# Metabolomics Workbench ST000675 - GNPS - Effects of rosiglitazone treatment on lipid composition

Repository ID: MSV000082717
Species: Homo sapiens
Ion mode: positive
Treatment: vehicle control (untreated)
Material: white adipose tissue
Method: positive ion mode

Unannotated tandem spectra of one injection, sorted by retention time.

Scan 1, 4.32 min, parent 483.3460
(411.208, 1593)
(440.242, 412)
(466.427, 1695)
(483.350, 9999)

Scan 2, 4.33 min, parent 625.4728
(59.063, 2596)
(496.157, 2675)
(521.242, 2057)
(551.255, 2115)
(581.265, 724)
(608.280, 2963)
(608.306, 9999)

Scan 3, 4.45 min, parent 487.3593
(59.064, 959)
(119.085, 118)
(133.102, 1127)
(135.084, 252)
(137.098, 191)
(145.104, 131)
(157.100, 272)
(169.095, 212)
(349.260, 304)
(425.053, 335)
(427.024, 448)
(469.318, 470)
(469.342, 2644)
(487.364, 9999)

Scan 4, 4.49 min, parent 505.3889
(59.061, 801)
(128.071, 944)
(291.193, 1067)
(333.288, 761)
(347.279, 1554)
(403.352, 1186)
(403.394, 419)
(417.384, 2556)
(444.991, 3518)
(445.376, 3081)
(505.383, 9999)

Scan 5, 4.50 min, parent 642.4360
(119.085, 1659)
(239.240, 1224)
(369.230, 1561)
(385.297, 1349)
(467.386, 945)
(487.353, 965)
(505.341, 2668)
(505.369, 1826)
(513.207, 1416)
(569.258, 1044)
(607.479, 1385)
(625.326, 6249)
(625.407, 9999)
(642.434, 4011)

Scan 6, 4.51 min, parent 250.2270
(124.089, 2531)
(164.924, 888)
(166.132, 9335)
(167.141, 1192)
(208.169, 665)
(208.182, 4560)
(215.128, 338)
(250.227, 9999)

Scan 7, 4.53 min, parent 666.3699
(335.179, 212)
(433.154, 382)
(453.126, 327)
(509.183, 1064)
(565.247, 773)
(621.310, 9657)
(666.368, 9999)

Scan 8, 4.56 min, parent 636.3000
(219.172, 640)
(509.191, 1626)
(565.263, 2741)
(619.299, 359)
(621.308, 9999)
(621.338, 1078)

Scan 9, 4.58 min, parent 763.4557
(143.121, 462)
(143.154, 9999)
(643.289, 302)
(703.301, 1207)
(763.460, 4665)

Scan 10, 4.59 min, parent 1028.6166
(509.186, 573)
(565.248, 843)
(621.310, 9999)
(638.337, 4162)
(1028.617, 1737)

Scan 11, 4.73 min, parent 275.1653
(88.114, 1907)
(113.952, 6899)
(128.955, 5869)
(131.961, 1061)
(154.977, 9999)
(168.944, 5278)
(173.976, 974)
(174.008, 1948)
(187.072, 1263)
(212.966, 1078)
(214.999, 2436)
(215.039, 3249)
(217.084, 1088)
(256.963, 2071)

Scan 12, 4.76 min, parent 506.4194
(88.113, 9999)
(137.057, 632)
(166.095, 1139)
(250.184, 544)
(274.232, 650)
(292.233, 588)
(386.357, 1544)
(404.354, 1234)
(417.369, 702)
(418.377, 7732)
(428.355, 915)
(428.374, 813)
(446.371, 5082)
(488.374, 1736)

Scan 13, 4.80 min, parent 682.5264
(280.126, 268)
(383.243, 1055)
(453.124, 292)
(454.123, 358)
(493.387, 1604)
(509.184, 972)
(510.191, 1622)
(565.254, 666)
(566.255, 1961)
(609.277, 715)
(621.311, 1001)
(622.315, 9999)
(665.314, 254)
(682.529, 3547)

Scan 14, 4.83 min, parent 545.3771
(128.953, 441)
(485.362, 9999)

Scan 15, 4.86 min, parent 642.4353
(105.072, 1109)
(227.128, 440)
(313.275, 430)
(369.227, 467)
(505.346, 437)
(505.384, 437)
(507.414, 657)
(512.193, 1402)
(569.258, 1160)
(589.479, 1770)
(606.508, 479)
(625.311, 2005)
(625.338, 729)
(625.414, 9999)

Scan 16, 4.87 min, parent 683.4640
(59.063, 590)
(409.258, 741)
(410.260, 1651)
(467.374, 715)
(468.381, 614)
(493.401, 840)
(494.392, 1733)
(509.189, 960)
(511.196, 1496)
(565.248, 674)
(567.248, 1097)
(623.323, 9999)
(666.488, 1098)
(683.470, 6362)

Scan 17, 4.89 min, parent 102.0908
(57.074, 206)
(58.067, 1099)
(60.047, 9999)
(60.085, 1922)
(74.096, 234)
(74.104, 244)
(84.081, 314)
(102.093, 9342)

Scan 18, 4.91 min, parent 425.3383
(155.032, 498)
(164.086, 512)
(165.085, 642)
(165.098, 385)
(166.093, 387)
(172.986, 395)
(407.369, 605)
(425.332, 9999)

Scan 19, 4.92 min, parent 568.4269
(88.113, 253)
(119.087, 368)
(121.103, 223)
(143.085, 242)
(145.107, 325)
(157.097, 592)
(159.117, 341)
(171.123, 265)
(195.120, 283)
(263.173, 328)
(338.266, 496)
(416.360, 550)
(476.359, 1717)
(568.424, 9999)

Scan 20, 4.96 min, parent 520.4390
(88.080, 406)
(88.110, 2607)
(88.123, 811)
(102.129, 437)
(185.155, 882)
(520.435, 9999)

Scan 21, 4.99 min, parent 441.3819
(59.063, 1626)
(166.060, 341)
(181.072, 1068)
(181.086, 7245)
(197.137, 1114)
(205.126, 2841)
(221.113, 1180)
(249.155, 417)
(276.995, 1760)
(441.387, 9999)

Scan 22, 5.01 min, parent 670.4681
(119.084, 647)
(369.230, 1367)
(383.256, 2088)
(397.220, 2834)
(467.370, 3844)
(501.364, 796)
(519.370, 9185)
(625.343, 3556)
(635.460, 1792)
(653.436, 1818)
(653.466, 9999)
(653.524, 6059)

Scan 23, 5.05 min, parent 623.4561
(59.065, 2102)
(203.143, 865)
(272.204, 667)
(280.117, 903)
(335.187, 987)
(363.274, 1285)
(455.129, 863)
(511.194, 2591)
(511.209, 610)
(565.389, 3685)
(566.231, 641)
(567.257, 3532)
(606.477, 995)
(623.465, 9999)

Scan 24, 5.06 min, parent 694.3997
(74.098, 1230)
(509.185, 295)
(579.525, 922)
(579.546, 1439)
(694.403, 9999)

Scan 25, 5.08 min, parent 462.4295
(109.105, 720)
(123.085, 382)
(341.007, 1908)
(341.032, 4452)
(427.353, 5341)
(427.400, 4986)
(429.099, 2140)
(444.375, 5443)
(445.111, 2180)
(445.326, 2180)
(462.426, 9999)

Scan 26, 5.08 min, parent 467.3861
(303.008, 470)
(347.054, 1005)
(467.380, 9999)

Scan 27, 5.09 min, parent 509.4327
(59.063, 3652)
(223.049, 480)
(223.057, 800)
(273.090, 886)
(405.040, 863)
(453.123, 912)
(509.431, 9999)

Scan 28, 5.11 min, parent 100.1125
(55.058, 9999)
(58.071, 826)
(59.064, 1131)
(71.946, 394)
(83.088, 8793)
(100.114, 9467)

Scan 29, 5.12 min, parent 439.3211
(81.073, 473)
(95.086, 410)
(109.070, 329)
(133.104, 727)
(149.126, 385)
(161.126, 400)
(177.165, 1328)
(221.115, 468)
(273.253, 521)
(289.174, 1072)
(407.331, 848)
(411.331, 426)
(421.312, 1078)
(439.319, 9999)

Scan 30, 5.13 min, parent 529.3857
(469.367, 635)
(529.391, 9999)
